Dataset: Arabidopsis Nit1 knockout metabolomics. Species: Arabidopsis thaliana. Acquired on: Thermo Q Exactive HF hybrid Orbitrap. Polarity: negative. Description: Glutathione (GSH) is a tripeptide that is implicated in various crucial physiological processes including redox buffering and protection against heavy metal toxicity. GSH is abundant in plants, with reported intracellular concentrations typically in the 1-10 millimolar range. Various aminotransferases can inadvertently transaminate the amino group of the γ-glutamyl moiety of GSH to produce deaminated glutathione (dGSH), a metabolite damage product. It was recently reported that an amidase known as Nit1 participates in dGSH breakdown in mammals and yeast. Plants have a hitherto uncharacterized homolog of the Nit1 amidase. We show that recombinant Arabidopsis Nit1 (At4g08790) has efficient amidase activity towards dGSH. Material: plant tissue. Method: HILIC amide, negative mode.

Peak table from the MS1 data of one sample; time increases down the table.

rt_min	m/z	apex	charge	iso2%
1.48	208.985	6.1e5	1	36
1.48	256.989	4.5e5	1	34
1.48	160.841	3.4e5	-	-
1.48	162.838	3.3e5	-	-
1.48	257.819	2.4e5	-	-
1.50	117.055	9.9e5	1	-
1.50	155.034	8.5e5	1	-
1.50	111.044	3.2e5	-	-
1.51	82.953	3.1e6	-	-
1.51	138.055	3.5e5	1	-
1.52	178.036	1.7e6	1	8
1.53	205.036	1.1e6	1	-
1.53	165.018	1.1e6	1	-
1.53	157.050	5.1e5	-	-
1.53	128.034	2.2e6	-	-
1.53	144.044	1.3e6	1	-
1.53	71.013	6.4e5	-	-
1.53	173.081	3.6e5	1	-
1.53	97.065	3.2e5	-	-
1.53	159.065	2.4e5	-	-
1.53	220.061	2.3e5	1	-
1.55	173.020	5.9e5	1	-
1.56	137.023	2.6e6	1	-
1.56	191.001	2.2e6	1	5
1.56	99.044	4.1e5	-	-
1.56	143.034	2.6e5	-	-
1.57	145.050	3.6e6	1	-
1.57	61.987	3.2e6	-	-
1.57	117.018	3.9e5	-	-
1.57	343.078	2.5e5	1	-
1.57	71.013	1.9e6	1	-
1.57	316.031	3.0e5	1	-
1.57	305.070	2.6e5	1	-
1.58	100.003	6.5e5	-	-
1.61	72.992	3.5e6	1	-
1.61	61.987	2.9e6	-	-
1.61	100.003	2.3e6	1	-
1.61	197.807	9.3e5	1	47
1.61	129.018	7.5e5	-	-
1.61	172.024	6.4e5	1	-
